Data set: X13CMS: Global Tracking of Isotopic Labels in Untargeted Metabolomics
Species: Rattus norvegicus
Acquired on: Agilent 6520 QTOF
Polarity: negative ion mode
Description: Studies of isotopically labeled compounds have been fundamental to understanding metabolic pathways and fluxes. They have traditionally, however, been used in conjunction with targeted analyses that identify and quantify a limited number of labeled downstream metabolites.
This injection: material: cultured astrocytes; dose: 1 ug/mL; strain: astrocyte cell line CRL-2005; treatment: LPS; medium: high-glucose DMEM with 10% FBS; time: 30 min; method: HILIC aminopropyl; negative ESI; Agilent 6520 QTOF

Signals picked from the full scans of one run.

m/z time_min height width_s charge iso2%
343.086 14.85 2.6e4 38 - -
96.970 14.85 2.0e4 99 - -
223.049 14.85 1.1e4 89 - -
261.054 14.87 1.8e4 69 - -
247.039 14.88 5.0e4 77 1 -
116.056 14.88 1.4e4 33 - -
221.051 14.90 3.3e4 89 - -
377.082 14.90 1.9e4 76 1 -
345.084 14.90 1.2e4 40 - -
132.011 14.98 1.2e4 51 - -
521.029 15.31 1.6e4 23 1 24
44.999 15.31 1.2e4 23 - -
251.021 15.32 1.2e4 20 - -
249.022 15.35 1.1e5 23 - -
79.957 15.35 4.1e4 29 1 6
466.120 15.35 1.2e4 24 1 -
124.007 15.37 6.6e5 29 1 5
499.047 15.37 1.9e4 20 - -
130.057 15.37 1.6e4 22 - -
352.118 15.40 1.2e4 12 - -
271.002 15.41 8.3e4 28 - -
88.040 15.43 6.7e4 25 - -
417.997 15.43 1.5e4 27 - -
273.124 15.43 1.3e4 8 2 -
180.065 15.45 1.0e5 115 1 3
181.964 15.45 6.0e4 35 1 39
328.960 15.45 1.5e4 4 - -
239.923 15.45 1.1e4 5 - -
92.928 15.48 4.5e4 8 - -
94.925 15.48 2.8e4 8 - -
99.006 15.53 1.8e4 21 - -
170.042 15.54 3.2e4 86 - -
127.000 15.54 3.0e4 14 - -
288.012 15.54 1.2e4 19 - -
263.011 15.56 1.1e4 185 - -
373.008 15.56 1.1e4 38 - -
206.009 15.57 5.3e4 22 1 6
181.008 15.57 1.7e4 191 - -
345.014 15.57 1.4e4 184 - -
574.989 15.62 1.1e4 174 - -
656.991 15.65 1.4e4 170 1 -
738.993 15.74 1.5e4 166 - -
820.995 15.99 1.4e4 159 - -
143.021 16.02 1.8e4 197 - -
223.019 16.04 3.1e5 188 - -
1125.035 16.04 1.6e4 85 - -
1002.026 16.06 1.4e4 95 - -
902.997 16.07 1.3e4 155 - -
1084.026 16.07 1.1e4 93 2 -
879.035 16.09 6.4e4 126 - -
961.036 16.09 4.3e4 101 - -
1031.013 16.14 1.2e4 98 - -
307.026 16.14 1.1e4 177 - -
797.034 16.15 9.8e4 138 - -
1043.035 16.15 2.8e4 93 1 -
717.037 16.15 1.7e4 132 - -
469.026 16.18 4.8e5 157 - -
908.020 16.18 1.4e4 105 - -
990.019 16.18 1.3e4 98 1 -
1207.032 16.18 1.2e4 80 - -
551.028 16.20 4.7e5 144 1 4
715.033 16.20 2.9e5 132 1 -
920.024 16.21 1.5e4 98 - -
984.998 16.23 1.1e4 148 - -
387.024 16.24 5.5e5 169 - -
633.031 16.24 3.5e5 140 1 5
880.036 16.24 1.7e4 128 1 -
141.016 16.27 1.8e6 197 1 -
798.036 16.27 2.3e4 142 - -
471.031 16.27 1.7e4 156 - -
305.021 16.29 5.2e5 177 - -
224.022 16.29 2.2e4 189 - -
867.009 16.29 1.2e4 120 - -
949.011 16.31 1.2e4 106 - -
470.029 16.32 6.3e4 159 - -
306.024 16.34 4.5e4 179 - -
388.026 16.35 6.0e4 171 1 -
1100.993 16.46 1.2e4 140 - -
498.052 16.53 1.8e4 82 1 -
826.027 16.53 1.2e4 109 - -
662.055 16.54 1.9e4 78 - -
334.047 16.54 1.5e4 84 - -
580.054 16.56 1.9e4 81 1 -
416.049 16.57 1.9e4 83 1 -
744.053 16.59 1.9e4 79 1 -
776.060 16.79 1.2e4 98 - -
426.072 16.84 1.1e4 104 - -
694.059 16.87 1.7e4 99 1 -
448.054 16.87 1.7e4 103 - -
530.055 16.90 1.6e4 103 1 -
262.068 16.92 2.9e4 108 - -
366.051 16.92 1.2e4 106 - -
612.057 16.95 1.7e4 99 - -
344.070 16.96 1.3e4 106 - -
452.016 17.17 2.0e4 58 - -
698.022 17.20 1.8e4 77 - -
616.021 17.23 2.2e4 66 - -
534.018 17.23 2.0e4 56 - -
370.014 17.23 1.9e4 61 - -
780.024 17.23 1.8e4 72 - -
936.992 17.60 2.0e4 157 1 41
1018.992 17.62 1.5e4 152 - -
856.990 17.71 1.1e4 167 - -
773.990 17.76 1.2e4 138 - -
854.991 17.81 2.8e4 162 - -
772.989 17.82 3.6e4 163 - -
690.988 17.84 6.1e4 141 - -
832.945 17.86 1.2e4 69 - -
692.987 17.87 2.3e4 155 1 -
774.989 17.87 1.4e4 144 - -
691.992 17.89 1.3e4 100 - -
610.984 17.90 2.5e4 125 - -
912.948 17.93 1.2e4 72 - -
608.986 17.96 7.2e4 125 - -
830.947 17.98 1.6e4 72 1 -
527.988 18.03 1.3e4 87 - -
528.982 18.07 2.9e4 105 - -
609.990 18.07 1.2e4 89 - -
748.945 18.12 1.9e4 68 - -
668.945 18.12 1.6e4 75 - -
526.984 18.14 8.4e4 109 - -
444.981 18.15 9.6e4 99 1 -
750.946 18.15 1.4e4 70 - -
666.943 18.18 2.4e4 69 - -
362.979 18.20 1.2e5 93 1 -
502.939 18.20 2.5e4 74 - -
586.943 18.20 1.7e4 73 - -
198.974 18.21 3.6e4 100 - -
280.977 18.23 9.2e4 93 1 33
692.042 18.23 1.3e4 48 - -
364.977 18.25 4.0e4 93 1 -
446.979 18.25 3.2e4 99 - -
504.940 18.28 1.6e4 74 1 -
584.942 18.29 2.5e4 73 - -
422.935 18.29 1.8e4 76 - -
420.937 18.34 2.8e4 73 - -
340.932 18.34 2.1e4 76 - -
610.053 18.39 1.6e4 40 - -
338.935 18.40 3.3e4 76 - -
116.972 18.43 3.1e5 128 - -
256.932 18.43 1.8e4 77 - -
200.971 18.45 1.3e4 99 - -
258.930 18.46 1.2e4 83 - -
118.969 18.48 9.7e4 134 - -
566.038 18.57 1.2e4 36 - -
484.036 18.59 1.4e4 38 - -
528.058 18.62 2.2e4 39 1 8
402.034 18.62 1.8e4 39 - -
320.032 18.62 1.7e4 42 - -
446.059 18.70 3.4e4 47 - -
282.055 18.73 3.4e4 49 - -
364.057 18.73 3.3e4 51 - -
422.015 18.73 1.1e4 68 - -
200.053 18.75 1.8e5 50 - -
156.027 18.75 4.6e4 57 - -
171.028 18.75 1.2e4 83 - -
190.014 18.81 1.9e4 43 - -
201.055 18.81 1.3e4 51 1 -
316.888 18.84 1.1e4 66 - -
314.891 18.90 1.2e4 65 - -
260.093 19.01 1.1e4 31 - -
108.012 19.04 3.5e4 39 - -
131.984 19.04 2.8e4 57 - -
176.008 19.06 9.4e4 54 1 33
230.063 19.06 1.3e4 34 - -
259.089 19.07 1.1e5 29 - -
249.050 19.07 2.9e4 27 1 -
119.050 19.11 2.1e4 42 1 -
118.050 19.12 3.6e5 36 - -
286.100 19.14 5.8e4 20 1 -
242.074 19.14 1.2e4 30 - -
330.120 19.15 2.1e4 21 1 11
74.025 19.17 6.5e4 53 - -
298.112 19.17 2.2e4 25 1 -
247.039 19.29 1.8e4 191 - -
215.032 19.32 3.0e4 154 - -
221.051 19.32 1.3e4 171 - -
391.068 19.45 1.5e4 71 - -
367.024 19.82 1.5e4 70 - -
309.066 19.86 2.3e4 69 - -
342.979 19.92 1.2e4 66 - -
313.111 19.93 2.7e4 63 1 -
285.022 19.93 1.9e4 69 - -
429.027 19.93 1.8e4 38 - -
604.899 19.93 1.6e4 38 1 -
227.063 19.95 7.3e4 73 - -
431.024 19.95 1.2e4 38 - -
260.977 19.97 4.7e4 57 - -
486.984 19.97 1.3e4 38 1 105
376.893 19.97 1.3e4 58 - -
145.061 19.98 9.3e5 68 1 -
127.050 19.98 2.3e4 70 - -
371.069 19.98 1.8e4 40 1 36
378.891 19.98 1.7e4 59 - -
203.019 20.00 1.5e5 68 - -
183.034 20.00 2.5e4 61 - -
546.940 20.00 1.8e4 36 - -
262.975 20.01 3.0e4 57 - -
662.856 20.01 1.3e4 40 1 -
205.016 20.03 5.0e4 70 - -
320.933 20.04 2.7e4 59 - -
544.942 20.04 1.4e4 41 - -
181.037 20.06 7.5e4 62 - -
318.935 20.11 2.7e4 61 - -
496.805 20.15 1.4e4 60 - -
434.851 20.15 1.2e4 64 - -
436.849 20.20 2.0e4 58 - -
552.765 20.20 1.4e4 58 - -
438.847 20.20 1.2e4 60 - -
670.680 20.20 1.1e4 62 1 79
494.807 20.23 1.7e4 59 - -
904.510 20.23 1.4e4 39 - -
554.763 20.26 1.3e4 60 - -
612.720 20.28 1.2e4 59 - -
902.517 20.28 1.2e4 57 1 -
728.638 20.29 1.1e4 58 - -
906.503 20.34 1.1e4 42 - -
792.425 20.70 1.4e4 81 - -
794.419 20.79 1.9e4 80 - -
618.546 20.81 1.2e4 76 - -
796.415 20.89 1.7e4 80 1 -
620.543 21.03 1.2e4 75 - -
161.993 21.11 3.0e4 64 - -
140.011 21.15 1.2e4 60 - -
558.590 21.17 1.7e4 84 - -
104.035 21.18 1.9e5 62 - -
506.623 21.36 1.1e4 80 - -
502.629 21.37 3.0e4 81 - -
150.885 21.39 3.6e4 99 - -
560.587 21.39 2.6e4 83 - -
324.760 21.40 1.4e4 84 - -
500.632 21.43 2.3e4 82 - -
504.626 21.43 2.3e4 82 - -
564.581 21.43 1.3e4 83 - -
208.933 21.43 1.1e4 110 - -
266.802 21.45 5.0e4 92 - -
444.671 21.45 2.5e4 79 - -
446.668 21.45 1.7e4 78 - -
34.970 21.47 2.2e4 286 - -
562.585 21.48 2.2e4 82 1 -
386.713 21.50 1.7e4 77 - -
326.757 21.51 2.6e4 84 - -
442.674 21.51 2.2e4 77 - -
328.754 21.51 2.2e4 82 - -
272.793 21.51 1.7e4 91 - -
212.838 21.51 1.3e4 94 - -
268.799 21.53 8.6e4 89 - -
270.796 21.53 5.3e4 90 - -
96.922 21.53 3.6e4 163 - -
384.716 21.53 1.8e4 79 - -
210.841 21.56 2.5e4 95 - -
208.844 21.56 1.8e4 95 - -
152.882 21.59 3.6e4 95 - -
154.880 21.59 1.3e4 100 - -
94.925 21.67 2.3e5 160 - -
92.928 21.70 3.5e5 161 - -
576.561 21.72 1.1e4 13 1 84
518.603 21.75 1.2e4 15 - -
286.770 21.87 1.8e4 43 - -
284.773 21.90 2.6e4 45 - -
282.776 21.94 1.6e4 43 - -
302.744 22.09 1.5e4 63 - -
300.747 22.11 2.0e4 62 - -
132.011 22.12 2.9e4 31 - -
298.749 22.17 1.2e4 62 - -
164.037 22.20 1.7e4 73 - -
156.990 22.30 1.6e4 57 - -
132.946 22.31 1.4e4 86 - -
166.859 22.31 1.2e4 64 - -
168.856 22.42 1.2e4 64 - -
154.061 22.50 8.4e4 66 - -
108.901 22.62 1.3e5 52 - -
110.898 22.66 9.5e4 51 - -
184.830 22.66 1.4e4 44 - -
182.833 22.66 1.2e4 48 - -
112.896 22.67 2.1e4 53 - -
318.718 22.69 1.3e4 51 - -
316.720 22.70 1.7e4 50 - -
292.138 22.76 2.5e4 29 1 -
328.115 22.76 1.8e4 30 - -
293.031 22.80 2.2e4 4 - -
125.000 22.81 1.1e4 8 - -
89.024 22.84 4.6e6 9 1 1
43.020 22.84 6.3e4 10 - -
162.956 22.86 5.8e4 11 - -
164.953 22.86 2.4e4 10 - -
179.054 22.86 1.5e4 9 - -
146.982 22.87 1.0e5 11 - -
148.979 22.87 3.5e4 12 - -
171.026 22.89 9.1e4 12 1 -
221.011 22.89 5.3e4 6 - -
217.010 22.91 6.8e4 11 1 9
187.000 22.91 4.3e4 12 - -
201.037 22.94 2.6e5 11 1 2
301.093 22.94 1.3e4 21 1 -
141.016 23.01 2.0e5 32 1 -
59.015 23.05 2.4e5 48 1 -
156.996 23.08 1.2e5 38 1 -
172.985 23.17 1.9e4 50 - -
102.956 23.27 2.6e4 63 - -
127.000 23.30 1.2e5 55 1 -
173.103 23.31 7.6e4 55 1 -
118.930 23.37 1.4e4 71 - -
142.974 23.39 7.1e4 57 - -
241.090 23.41 1.9e4 57 1 -
257.065 23.50 1.8e4 68 - -
180.972 24.03 1.1e4 49 - -
128.959 24.09 1.3e5 53 - -
280.907 24.09 2.0e4 41 - -
196.946 24.11 1.6e4 48 - -
112.985 24.14 1.9e5 58 - -
218.102 24.14 7.7e4 20 1 2
286.089 24.14 1.3e4 20 1 -
302.062 24.14 1.3e4 18 - -
44.999 24.16 1.9e5 69 - -
264.933 24.16 1.7e4 43 - -
211.995 24.34 6.4e4 27 1 9
196.021 24.36 9.2e4 33 1 -
279.058 24.58 8.8e4 27 1 -
295.031 24.59 7.8e4 27 1 10
128.035 24.61 9.4e5 34 1 1
446.054 24.62 1.1e4 23 - -
210.037 24.66 1.0e5 38 1 -
308.013 24.67 1.1e4 38 - -
226.010 24.69 7.0e4 36 1 11
157.993 25.02 1.1e4 126 - -
158.988 25.09 2.0e4 140 - -
156.990 25.17 2.3e5 132 - -
238.992 25.20 2.1e4 96 1 -
320.994 25.20 1.7e4 83 - -
336.968 25.27 1.4e4 67 1 -
141.016 25.30 4.2e5 217 - -
223.018 25.30 2.3e4 190 - -
142.019 25.36 2.0e4 209 - -
227.099 25.72 6.2e4 73 - -
243.073 25.81 3.9e4 65 1 -
213.083 25.81 1.8e4 84 - -
329.156 25.86 1.2e4 49 1 -
145.097 25.89 2.2e5 77 1 -
313.182 25.92 2.1e4 51 1 -
357.168 26.28 1.5e4 106 - -
131.081 26.74 1.8e4 80 - -
286.059 27.14 1.4e4 76 - -
135.029 28.05 5.2e4 143 1 -
176.982 28.14 1.3e4 391 - -
99.006 28.16 1.8e4 293 - -
217.002 28.47 3.1e4 99 1 -
201.024 28.55 2.8e4 93 1 -
165.039 29.03 1.1e4 182 - -
290.086 29.22 1.5e4 77 - -
280.101 29.50 2.0e4 91 - -
307.112 29.54 2.7e4 65 - -
195.049 29.61 3.6e4 111 - -
61.989 31.08 1.1e4 220 - -
299.003 31.19 1.4e4 90 - -
217.001 31.36 1.2e5 97 - -
172.957 31.50 1.4e4 197 - -
174.991 31.55 1.7e4 127 - -
203.021 31.68 1.7e4 100 1 -
202.025 31.69 2.0e4 99 - -
201.024 31.75 9.7e4 101 - -
236.990 31.90 2.2e4 101 - -
159.013 32.22 1.3e4 114 - -
94.980 32.60 6.4e4 296 - -
175.041 32.65 1.3e4 300 - -
76.970 32.76 1.6e4 194 - -
154.011 32.85 1.5e4 8 - -
287.046 32.91 2.0e4 14 1 -
301.061 32.98 6.9e4 23 1 -
317.039 32.98 2.0e4 10 1 -
132.029 33.01 5.4e5 23 1 1
88.040 33.02 2.6e4 22 - -
317.048 33.07 1.7e4 15 - -
353.030 33.12 1.6e4 29 - -
146.045 33.13 2.4e6 24 1 1
337.058 33.13 2.4e4 30 1 -
315.076 33.15 1.6e5 25 1 -
128.034 33.15 6.6e4 24 1 -
331.049 33.15 5.7e4 25 1 -
102.055 33.16 1.0e5 24 - -
228.043 33.19 2.1e4 36 - -
168.026 33.40 3.6e4 46 1 -
809.147 33.41 2.4e4 13 1 11
662.096 33.51 7.8e4 19 1 7
540.049 33.51 1.5e4 19 1 -
160.060 33.51 1.4e4 18 - -
167.020 33.69 2.0e4 22 - -
175.041 34.10 1.3e4 42 - -
61.989 34.13 1.1e4 41 - -
278.044 34.37 1.7e4 31 - -
96.970 34.38 5.7e4 29 - -
78.959 34.38 1.6e4 27 - -
461.108 34.38 1.4e4 22 1 13
425.142 34.38 1.3e4 17 1 -
242.078 34.40 2.0e5 24 1 -
168.041 34.40 7.8e4 25 1 2
182.057 34.40 2.0e4 27 - -
280.034 34.41 1.3e4 20 - -
244.057 34.43 8.4e4 27 - -
61.989 35.27 1.2e4 246 - -
